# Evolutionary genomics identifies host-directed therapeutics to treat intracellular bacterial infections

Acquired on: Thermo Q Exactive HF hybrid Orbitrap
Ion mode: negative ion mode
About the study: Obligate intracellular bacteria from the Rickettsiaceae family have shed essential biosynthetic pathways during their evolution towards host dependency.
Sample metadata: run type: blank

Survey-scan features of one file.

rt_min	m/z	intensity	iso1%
11.15	820.6438	2.7e5	-
11.15	621.4743	1.4e5	-
11.15	390.0010	1.2e5	-
11.15	347.1508	9.8e4	-
11.15	544.2805	9.6e4	-
11.15	328.2365	8.7e4	-
11.15	365.9562	8.3e4	-
11.15	391.2588	7.4e4	-
11.15	373.0471	7.1e4	-
11.15	879.6677	2.1e5	-
11.15	375.9852	1.8e5	-
11.15	609.5582	1.7e5	-
11.15	305.0232	1.5e5	-
11.15	262.0209	1.4e5	-
11.15	523.0019	1.4e5	-
11.15	475.1749	1.3e5	-
11.15	359.1535	1.3e5	-
11.15	369.3011	1.2e5	-
11.15	269.1315	9.2e4	-
11.15	457.9884	8.6e4	-
11.15	368.3616	8.0e4	-
11.15	220.1463	7.0e4	-
11.16	395.3895	1.7e5	-
11.16	873.7052	1.5e5	-
11.16	441.2534	1.3e5	-
11.16	489.1908	1.1e5	-
11.16	221.0039	8.8e4	-
11.16	374.9688	8.8e4	-
11.17	301.7945	2.0e5	-
11.17	405.2237	1.6e5	-
11.17	805.6257	1.5e5	-
11.17	311.2958	1.3e5	-
11.17	268.1167	1.2e5	-
11.17	313.1919	1.2e5	-
11.17	763.5781	1.0e5	-
11.17	662.5373	1.0e5	-
11.17	225.1855	8.7e4	-
11.17	359.0316	7.0e4	-
11.17	363.2523	1.8e5	-
11.17	426.9823	1.6e5	-
11.17	821.6438	1.6e5	-
11.17	1101.8784	1.5e5	-
11.17	596.5467	1.4e5	-
11.17	234.9756	1.4e5	-
11.17	361.1637	1.4e5	-
11.17	894.6875	1.3e5	-
11.17	381.3739	1.3e5	-
11.17	993.6950	1.2e5	77
11.17	833.6603	1.2e5	-
11.17	460.3307	1.1e5	-
11.17	223.0197	1.1e5	-
11.17	463.3474	9.9e4	-
11.17	465.3058	9.7e4	-
11.17	948.5824	9.7e4	-
11.17	408.1908	9.4e4	-
11.17	230.0487	8.9e4	-
11.17	447.2191	8.7e4	-
11.17	425.3640	8.6e4	-
11.17	311.2059	7.7e4	-
11.17	262.9761	7.3e4	-
11.18	445.2605	3.0e5	28
11.18	244.0646	2.8e5	-
11.18	276.9918	2.6e5	-
11.18	705.5610	2.2e5	-
11.18	338.1975	1.9e5	-
11.18	419.2394	1.9e5	-
11.18	581.5274	1.8e5	-
11.18	475.4067	1.7e5	-
11.18	624.5781	1.6e5	-
11.18	382.1309	1.6e5	-
11.18	348.9662	1.6e5	-
11.18	307.0776	1.4e5	-
11.18	577.4153	1.1e5	-
11.18	340.2121	1.1e5	-
11.18	443.2836	1.0e5	-
11.18	494.9701	9.0e4	-
11.18	407.2834	8.9e4	-
11.18	501.2429	8.9e4	-
11.18	266.9630	8.6e4	-
11.18	614.3922	7.8e4	-
11.18	310.1770	7.3e4	-
11.19	527.4475	2.5e5	-
11.19	440.9982	2.5e5	-
11.19	323.2204	2.1e5	-
11.19	420.3231	2.0e5	-
11.19	615.5399	1.9e5	-
11.19	508.3740	1.3e5	-
11.19	611.4901	1.3e5	-
11.19	666.5406	1.3e5	-
11.19	508.9854	1.3e5	-
11.19	334.9507	1.1e5	-
11.19	285.2707	1.0e5	-
11.19	353.3426	9.5e4	-
11.19	515.2584	9.4e4	-
11.19	341.2232	8.6e4	-
11.19	228.2047	6.9e4	-
11.20	375.1792	2.5e5	-
11.20	831.6579	2.4e5	84
11.20	587.5087	1.8e5	47
11.20	256.0830	1.7e5	-
11.20	301.7870	1.7e5	-
11.20	351.2519	1.6e5	-
11.20	447.2716	1.6e5	-
11.20	625.4515	1.4e5	-
11.20	369.1275	1.4e5	-
11.20	433.2549	1.3e5	-
11.20	383.1750	1.0e5	-
11.20	451.3099	1.0e5	-
11.20	351.1346	1.0e5	-
11.20	1059.8320	9.8e4	91
11.20	257.2393	9.6e4	-
11.20	690.5399	9.2e4	-
11.20	293.9822	8.7e4	-
11.20	610.5622	7.6e4	-
11.20	368.2446	2.7e5	-
11.20	623.5743	2.5e5	-
11.20	777.5937	2.4e5	-
11.20	1116.8954	2.3e5	72
11.20	344.9793	2.2e5	-
11.20	350.1255	2.1e5	-
11.20	370.2445	1.3e5	-
11.20	383.1438	1.1e5	-
11.20	874.7079	1.0e5	-
11.20	874.6656	9.6e4	-
11.20	528.1661	9.5e4	-
11.20	487.2266	9.1e4	-
11.20	450.2454	8.3e4	-
11.20	356.1715	8.2e4	-
11.21	595.5430	3.0e5	-
11.21	493.3596	2.0e5	-
11.21	1073.8475	2.0e5	86
11.21	516.4063	1.7e5	-
11.21	387.0265	1.7e5	-
11.21	455.0139	1.6e5	-
11.21	672.4166	1.5e5	-
11.21	921.7148	1.4e5	-
11.21	806.6279	1.2e5	-
11.21	461.1596	1.2e5	-
11.21	463.3094	1.1e5	-
11.21	759.6180	9.4e4	-
11.21	331.0002	8.9e4	-
11.21	651.6058	8.8e4	-
11.21	311.1789	8.7e4	-
11.21	362.9820	7.0e4	-
11.22	223.9842	2.3e5	-
11.22	316.1041	1.6e5	-
11.22	361.9697	1.6e5	-
11.22	423.2758	1.6e5	-
11.22	398.9872	1.3e5	-
11.22	289.0872	1.2e5	-
11.22	325.0166	1.2e5	-
11.22	455.2505	1.0e5	-
11.22	951.6475	1.0e5	-
11.22	987.7918	9.7e4	-
11.22	288.2927	9.7e4	-
11.22	422.2140	9.3e4	-
11.22	407.1703	8.8e4	-
11.22	274.1812	8.7e4	-
11.22	391.1502	8.3e4	-
11.22	299.1330	7.9e4	-
11.22	619.4624	1.3e5	-
11.22	704.5568	1.1e5	-
11.22	850.6374	1.1e5	-
11.22	1102.8818	9.4e4	-
11.22	394.1508	9.4e4	-
11.22	457.1827	9.0e4	-
11.22	347.1510	8.8e4	-
11.22	305.0819	8.6e4	-
11.22	412.1223	8.3e4	-
11.22	555.2200	7.8e4	-
11.22	488.3607	6.9e4	-
11.23	445.3541	1.9e5	-
11.23	232.9244	1.8e5	-
11.23	638.5092	1.1e5	-
11.23	394.1750	9.3e4	-
11.24	409.2448	1.3e5	-
11.24	675.5215	9.0e4	-
11.25	678.5408	8.1e4	-
11.25	505.3533	7.9e4	-
11.25	634.3454	7.9e4	-
11.25	407.2836	7.7e4	-
11.25	465.3246	1.5e5	43
11.25	286.1117	9.5e4	-
11.25	630.3691	7.2e4	-
11.26	869.6357	9.1e4	-
11.26	361.1258	8.5e4	-
11.26	599.5222	7.8e4	-
11.26	663.5201	7.6e4	-
11.26	302.0888	7.2e4	-
11.26	341.1456	7.1e4	-
11.27	897.6575	1.0e5	-
11.27	279.1637	7.2e4	-
11.27	627.5210	8.4e4	-
11.28	255.2406	8.0e4	-
11.28	489.1909	7.5e4	-
11.28	388.2791	7.3e4	-
11.29	668.5569	8.8e4	-
11.29	946.6552	7.9e4	-
11.29	853.6103	7.8e4	-
11.29	915.6924	1.3e5	-
11.29	269.1313	1.1e5	-
11.30	991.6430	1.4e5	-
11.30	440.3103	1.0e5	-
11.30	443.3381	9.6e4	-
11.30	517.3001	7.0e4	-
11.31	939.7053	8.2e4	-
11.31	223.0279	7.3e4	-
11.32	868.6392	8.5e4	-
11.32	896.6574	2.1e5	-
11.32	301.7920	2.0e5	-
11.32	992.6443	1.1e5	-
11.32	1054.8908	9.6e4	-
11.33	1053.8874	8.7e4	-
11.33	709.5312	8.0e4	-
11.33	1076.8217	7.6e4	-
11.34	443.2837	7.0e4	-
11.34	867.6361	1.2e5	-
11.34	398.2911	9.1e4	-
11.34	919.6034	8.6e4	-
11.35	536.3951	7.3e4	-
11.35	412.1225	7.3e4	-
11.35	412.9666	7.0e4	-
11.36	916.6958	1.3e5	-
11.36	489.1909	8.3e4	-
11.37	505.3544	7.2e4	-
11.37	941.7834	6.8e4	-
11.38	945.6523	7.8e4	-
11.38	310.2834	7.2e4	-
11.39	528.4509	1.0e5	-
11.39	286.1118	7.0e4	-
11.39	517.3001	7.5e4	-
11.40	417.2109	9.1e4	-
11.40	987.7001	8.6e4	-
11.40	877.5565	7.6e4	-
11.42	373.2596	8.4e4	-
11.42	772.3785	7.4e4	-
11.42	658.3684	7.2e4	-
11.44	675.5213	6.8e4	-
11.44	1120.8739	9.2e4	-
11.44	307.0779	7.3e4	-
11.44	426.9825	7.0e4	-
11.45	443.2837	8.9e4	-
11.45	419.2397	7.2e4	-
11.45	988.7952	7.0e4	-
11.46	348.9662	8.6e4	-
11.46	630.3695	7.5e4	-
11.46	654.5793	7.3e4	-
11.46	664.5540	7.2e4	-
11.46	668.5565	7.2e4	-
11.47	305.2158	7.2e4	-
11.47	455.2502	6.9e4	-
11.48	498.3080	9.4e4	-
11.48	706.5587	9.2e4	-
11.48	508.3731	8.5e4	-
11.48	1117.8967	8.0e4	-
11.48	625.4519	7.0e4	-
11.49	958.7411	1.0e5	-
11.49	910.6859	9.7e4	-
11.49	649.5069	8.7e4	-
11.49	368.3615	7.1e4	-
11.49	583.3534	9.8e4	-
11.50	636.5221	1.4e5	-
11.50	1091.8526	8.2e4	-
11.50	255.2407	8.2e4	-
11.50	705.5585	2.2e5	-
11.50	806.6275	1.1e5	-
11.51	849.6339	7.6e4	-
11.52	921.7169	7.9e4	-
11.52	421.2994	1.0e5	-
11.52	994.6073	7.0e4	-
11.53	298.2468	8.9e4	-
11.53	443.3381	8.4e4	-
11.53	311.1790	7.9e4	-
11.53	388.2787	7.1e4	-
11.54	678.5406	9.2e4	-
11.55	993.6032	9.8e4	-
11.56	404.3099	9.0e4	-
11.56	307.0777	8.7e4	-
11.56	383.1437	7.5e4	-
11.56	655.5482	7.2e4	-
11.57	328.2365	8.4e4	-
11.57	391.2588	8.0e4	-
11.57	763.5777	7.1e4	-
11.58	347.1509	8.1e4	-
11.58	843.6525	7.8e4	-
11.58	911.6828	8.5e4	-
11.58	664.5546	6.8e4	-
11.59	621.4743	8.3e4	-
11.59	873.7051	1.0e5	-
11.59	390.0009	9.9e4	-
11.59	709.5307	6.9e4	-
11.61	821.6438	8.1e4	-
11.61	383.1438	6.9e4	-
11.62	310.2836	7.7e4	-
11.62	301.7949	1.7e5	-
11.62	483.3281	9.5e4	-
11.62	627.5520	8.8e4	-
11.63	398.2912	8.3e4	-
11.63	1006.7871	7.9e4	-
11.63	668.5566	7.5e4	-
11.63	893.6820	7.0e4	-
11.63	223.0196	7.5e4	-
11.64	301.2173	8.5e4	-
11.64	1117.8976	8.1e4	-
11.64	509.3747	6.9e4	-
11.65	391.3188	8.7e4	-
11.65	849.6331	8.3e4	-
11.65	443.2834	7.3e4	-
11.66	508.3730	7.6e4	-
11.66	873.7049	7.4e4	-
11.67	331.0003	8.4e4	-
11.68	852.6078	8.1e4	-
11.68	289.0872	7.8e4	-
11.68	806.6284	7.7e4	-
11.69	630.3692	7.7e4	-
11.69	707.5820	7.3e4	-
11.69	310.1769	7.1e4	-
11.69	666.5410	1.1e5	-
11.69	370.2438	8.3e4	-
11.69	408.1913	7.8e4	-
11.71	649.5073	7.6e4	-
11.71	753.5502	8.6e4	-
11.71	391.2587	6.9e4	-
11.72	558.3295	1.5e5	-
11.72	1033.6893	1.2e5	-
11.72	402.2943	1.1e5	-
11.73	397.3322	7.6e4	-
11.73	457.9887	7.6e4	-
11.73	457.1829	6.9e4	-
11.73	938.7043	2.3e5	-
11.74	1034.6915	1.0e5	-
11.74	381.2315	9.1e4	-
11.75	987.6994	1.0e5	-
11.75	274.1815	7.4e4	-
11.75	404.3096	6.8e4	-
11.76	508.3734	8.3e4	-
11.76	463.3463	8.0e4	-
11.76	763.5778	7.9e4	-
11.77	301.7889	1.7e5	-
11.77	957.7388	1.2e5	-
11.77	649.5068	7.7e4	-
11.77	361.9695	7.5e4	-
11.77	510.3489	9.9e4	-
11.77	368.3615	7.8e4	-
11.78	850.6408	9.4e4	-
11.78	295.2642	8.0e4	-
11.78	528.4511	7.6e4	-
11.78	910.6869	7.3e4	-
11.78	678.5407	7.2e4	-
11.78	939.7060	1.0e5	-
11.78	383.1750	8.3e4	-
11.78	988.7025	7.7e4	-
11.78	988.7947	7.6e4	-
11.79	638.5092	9.2e4	-
11.79	878.6673	7.5e4	-
11.80	483.3278	8.6e4	-
11.80	408.1909	7.8e4	-
11.80	696.4277	7.5e4	-
11.81	369.1274	9.4e4	-
11.81	806.6278	7.8e4	-
11.81	416.0222	7.7e4	-
11.81	498.1710	6.9e4	-
11.81	691.5512	1.2e5	-
11.81	228.2046	9.3e4	-
11.82	363.2522	7.3e4	-
11.83	909.6835	1.1e5	-
11.83	717.5714	9.9e4	-
11.83	675.5216	8.6e4	-
11.83	268.1167	8.4e4	-
11.83	648.3720	7.7e4	-
11.83	398.2914	7.2e4	-
11.83	1093.8546	9.1e4	-
11.84	623.4898	1.3e5	-
11.84	662.5386	1.1e5	-
11.84	388.2791	1.0e5	-
11.84	560.3500	9.2e4	-
11.84	663.5204	8.7e4	-
11.85	301.7895	2.5e5	-
11.85	436.3101	1.0e5	-
11.86	311.2229	1.2e5	-
11.86	482.3334	9.3e4	-
11.86	467.3050	1.0e5	-
11.87	374.2735	1.7e5	-
11.87	536.3960	1.3e5	-
11.87	310.2834	1.0e5	-
11.87	517.3001	8.8e4	-
11.88	706.5589	1.5e5	-
11.88	445.2215	9.0e4	-
11.88	373.2595	8.1e4	-
11.88	341.1087	7.8e4	-
11.88	1053.8884	2.1e5	72
11.88	465.3252	1.6e5	-
11.88	440.3102	1.1e5	-
11.88	489.1909	1.0e5	-
11.88	1103.8806	7.7e4	-
11.89	383.1435	1.3e5	-
11.89	354.2041	7.5e4	-
11.90	390.2946	1.2e5	-
11.90	919.6036	1.0e5	-
11.90	451.3094	8.8e4	-
